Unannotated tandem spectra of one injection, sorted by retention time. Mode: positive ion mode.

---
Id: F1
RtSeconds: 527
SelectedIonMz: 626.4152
peaks:
  541.010: 13
  623.036: 100
  624.038: 31
  626.416: 27

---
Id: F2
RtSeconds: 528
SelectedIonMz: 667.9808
peaks:
  117.091: 77
  157.106: 35
  175.133: 77
  186.123: 37
  337.108: 62
  365.137: 100
  447.298: 73
  505.342: 42
  563.372: 47
  621.424: 50
  665.486: 50

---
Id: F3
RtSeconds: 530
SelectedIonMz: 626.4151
peaks:
  541.010: 8
  559.021: 4
  622.030: 5
  623.034: 100
  624.035: 27
  626.414: 11

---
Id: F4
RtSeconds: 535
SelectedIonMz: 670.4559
peaks:
  197.007: 8
  215.019: 4
  407.210: 7
  667.405: 11
  667.529: 3
  668.406: 4
  668.917: 3
  670.456: 100

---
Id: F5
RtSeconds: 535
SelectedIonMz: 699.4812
peaks:
  117.087: 2
  337.103: 6
  338.109: 3
  349.182: 3
  699.477: 100

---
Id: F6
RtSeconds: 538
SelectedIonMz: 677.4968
peaks:
  108.087: 6
  115.076: 4
  117.091: 8
  175.133: 10
  233.176: 4
  337.105: 56
  338.110: 8
  365.137: 100
  366.141: 23

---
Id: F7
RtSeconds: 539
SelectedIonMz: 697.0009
peaks:
  115.077: 60
  117.093: 63
  175.127: 69
  233.173: 63
  337.100: 75
  389.253: 100
  447.300: 85
  505.334: 92
  695.461: 71

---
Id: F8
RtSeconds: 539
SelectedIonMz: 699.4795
peaks:
  117.091: 1
  157.100: 1
  175.132: 1
  186.125: 1
  311.299: 1
  313.201: 1
  337.106: 1
  349.193: 1
  384.326: 1
  389.250: 1
  447.298: 1
  505.334: 1
  506.338: 1
  563.370: 1
  679.462: 1
  697.498: 1
  699.478: 100

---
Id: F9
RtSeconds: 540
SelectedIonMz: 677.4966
peaks:
  108.087: 10
  115.076: 4
  117.092: 11
  157.122: 5
  175.133: 9
  233.177: 5
  337.105: 41
  338.108: 7
  365.136: 100
  366.140: 17

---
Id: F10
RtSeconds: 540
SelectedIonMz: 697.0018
peaks:
  117.090: 100
  157.106: 64
  175.134: 40
  233.173: 54
  337.103: 62
  384.332: 37
  389.245: 91
  447.299: 63
  505.320: 34
  506.334: 52
  563.372: 50
  679.464: 64
  694.466: 37
  695.461: 59

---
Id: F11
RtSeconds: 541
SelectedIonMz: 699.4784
peaks:
  99.083: 1
  105.071: 1
  117.092: 1
  175.133: 1
  186.126: 1
  233.177: 1
  234.170: 1
  313.212: 1
  337.104: 1
  355.292: 1
  384.325: 7
  385.327: 2
  389.252: 2
  401.355: 3
  402.358: 1
  447.294: 1
  505.333: 1
  563.380: 1
  621.413: 1
  622.427: 1
  665.603: 2
  666.597: 1
  699.478: 100

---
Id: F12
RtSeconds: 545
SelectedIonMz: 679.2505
peaks:
  337.106: 47
  338.106: 7
  365.136: 100
  366.139: 21
  367.140: 5
  381.385: 11
  645.630: 20
  646.632: 6
  677.442: 7

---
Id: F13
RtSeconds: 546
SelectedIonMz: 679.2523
peaks:
  337.105: 47
  338.110: 8
  364.360: 4
  365.135: 100
  366.139: 21
  381.385: 16
  645.631: 19
  646.641: 5
  677.443: 5

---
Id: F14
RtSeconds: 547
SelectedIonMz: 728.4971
peaks:
  175.134: 3
  337.110: 2
  389.258: 3
  447.302: 5
  724.612: 2
  724.979: 4
  725.415: 3
  725.505: 5
  725.610: 3
  725.832: 8
  726.165: 7
  726.510: 5
  728.499: 100

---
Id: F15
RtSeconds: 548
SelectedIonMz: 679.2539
peaks:
  337.106: 46
  338.109: 8
  365.137: 100
  366.139: 24
  381.386: 15
  645.633: 12
  677.448: 5

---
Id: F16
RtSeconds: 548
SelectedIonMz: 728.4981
peaks:
  117.091: 2
  175.136: 2
  186.124: 1
  447.296: 1
  621.426: 1
  679.448: 1
  724.968: 2
  725.493: 3
  725.609: 1
  725.830: 4
  725.980: 1
  726.161: 4
  726.493: 2
  728.499: 100

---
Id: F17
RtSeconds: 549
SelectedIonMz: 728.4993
peaks:
  117.093: 2
  157.101: 1
  175.140: 1
  186.126: 1
  215.145: 1
  233.170: 1
  331.208: 1
  371.241: 1
  389.252: 1
  447.292: 1
  505.341: 2
  507.345: 1
  563.378: 1
  564.384: 1
  621.414: 1
  679.471: 1
  724.968: 1
  725.457: 1
  725.504: 1
  725.833: 2
  726.167: 2
  726.503: 1
  726.839: 1
  728.499: 100

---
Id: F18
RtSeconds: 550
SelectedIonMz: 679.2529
peaks:
  337.104: 48
  338.105: 11
  364.361: 5
  365.136: 100
  366.142: 25
  381.384: 16
  645.635: 14

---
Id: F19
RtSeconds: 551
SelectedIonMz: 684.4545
peaks:
  100.113: 4
  115.078: 4
  337.106: 9
  338.111: 4
  364.357: 4
  365.140: 4
  365.361: 3
  366.137: 6
  367.141: 6
  381.387: 27
  382.384: 5
  445.276: 3
  645.630: 20
  646.633: 9
  647.629: 4
  661.453: 12
  680.950: 6
  681.455: 4
  684.453: 100

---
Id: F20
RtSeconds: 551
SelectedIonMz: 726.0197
peaks:
  115.074: 36
  117.091: 51
  157.103: 35
  175.135: 20
  186.127: 51
  233.181: 40
  331.210: 34
  337.105: 31
  365.135: 20
  387.236: 33
  389.250: 44
  447.291: 75
  448.286: 26
  505.330: 46
  506.341: 20
  561.369: 23
  563.375: 53
  564.383: 30
  621.422: 54
  667.331: 24
  679.470: 31
  723.401: 100
  723.617: 44
  724.390: 52
  724.467: 36

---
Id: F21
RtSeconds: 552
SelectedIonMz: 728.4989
peaks:
  115.076: 1
  117.091: 1
  157.104: 1
  175.133: 1
  186.126: 1
  233.180: 1
  291.216: 1
  313.206: 1
  331.209: 1
  337.106: 2
  338.112: 1
  371.231: 1
  389.248: 1
  447.296: 2
  505.338: 1
  563.382: 1
  621.422: 1
  725.496: 1
  725.828: 2
  726.165: 1
  726.503: 1
  726.960: 1
  728.499: 100

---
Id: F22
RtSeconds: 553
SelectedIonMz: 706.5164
peaks:
  59.056: 6
  79.067: 7
  87.046: 15
  99.081: 11
  101.060: 5
  108.087: 34
  115.076: 28
  117.091: 46
  137.108: 16
  157.120: 27
  166.129: 7
  175.135: 40
  176.137: 5
  195.144: 5
  233.175: 25
  337.105: 14
  365.136: 100
  366.141: 19
  367.270: 9
  385.339: 7
  651.334: 10
  703.461: 9
  703.538: 6

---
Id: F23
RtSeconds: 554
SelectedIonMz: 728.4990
peaks:
  115.076: 1
  117.092: 1
  157.104: 1
  175.134: 1
  233.175: 1
  331.216: 1
  337.105: 3
  389.251: 1
  445.272: 1
  447.294: 1
  503.319: 1
  505.336: 2
  563.378: 1
  564.391: 1
  621.427: 1
  679.461: 1
  725.404: 1
  725.499: 2
  725.832: 1
  726.171: 1
  726.491: 1
  728.499: 100

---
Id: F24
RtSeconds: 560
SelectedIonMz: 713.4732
peaks:
  108.089: 3
  115.076: 6
  157.105: 2
  157.120: 3
  173.119: 2
  175.131: 3
  337.108: 6
  387.230: 2
  389.254: 2
  445.282: 3
  447.295: 4
  505.341: 6
  563.388: 2
  621.413: 2
  690.482: 2
  690.982: 4
  710.414: 2
  711.428: 10
  713.475: 100

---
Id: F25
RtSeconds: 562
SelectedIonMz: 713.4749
peaks:
  115.075: 3
  117.090: 4
  157.124: 2
  175.130: 3
  337.106: 9
  563.377: 2
  690.457: 3
  711.431: 4
  713.474: 100

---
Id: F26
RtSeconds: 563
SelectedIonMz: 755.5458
peaks:
  117.088: 23
  157.106: 25
  175.134: 54
  186.125: 100
  313.197: 20
  331.209: 41
  337.104: 18
  389.251: 49
  445.276: 31
  447.297: 32
  505.333: 67
  506.341: 25
  563.375: 43
  564.381: 18
  621.423: 32
  679.470: 50
  680.470: 24
  735.485: 24

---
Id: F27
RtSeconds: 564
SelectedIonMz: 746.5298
peaks:
  99.080: 13
  115.075: 37
  117.092: 68
  157.105: 25
  157.122: 23
  175.133: 48
  186.124: 25
  233.175: 22
  313.202: 17
  331.211: 33
  387.237: 17
  389.252: 78
  390.254: 21
  445.277: 23
  447.294: 100
  448.294: 26
  503.320: 17
  505.336: 78
  506.338: 14
  561.358: 14
  563.377: 65
  564.381: 16
  621.419: 57
  622.428: 21
  679.462: 51
  680.467: 24
  737.503: 42
  738.512: 13

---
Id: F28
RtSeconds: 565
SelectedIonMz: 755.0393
peaks:
  115.075: 42
  117.091: 59
  157.121: 36
  175.133: 73
  186.123: 33
  215.143: 33
  233.178: 48
  313.197: 43
  331.209: 48
  337.107: 35
  371.241: 33
  389.254: 35
  390.252: 31
  447.293: 59
  505.335: 100
  563.375: 64
  621.426: 44
  679.467: 69
  680.467: 30
  737.486: 45
  751.527: 36

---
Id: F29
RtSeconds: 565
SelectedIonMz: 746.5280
peaks:
  115.076: 66
  117.091: 74
  157.103: 28
  157.121: 18
  175.133: 38
  185.117: 16
  186.125: 20
  233.177: 19
  313.199: 32
  331.209: 27
  371.238: 20
  387.238: 24
  389.249: 70
  445.276: 23
  447.294: 100
  448.297: 21
  503.322: 24
  505.335: 65
  506.341: 21
  561.368: 20
  563.376: 57
  619.403: 29
  621.422: 54
  622.417: 20
  679.462: 46
  680.464: 17
  737.500: 38
  738.504: 20

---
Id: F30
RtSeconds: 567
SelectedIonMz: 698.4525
peaks:
  384.325: 9
  665.613: 4
  675.446: 5
  675.950: 4
  698.454: 100

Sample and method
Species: Homo sapiens
MS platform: maXis
Preparation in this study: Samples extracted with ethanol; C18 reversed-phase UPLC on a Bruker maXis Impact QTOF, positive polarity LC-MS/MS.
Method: C18 RP-UPLC maXis Impact positive mode
Clinical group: healthy late preterm infant
Material: skin swab
MassIVE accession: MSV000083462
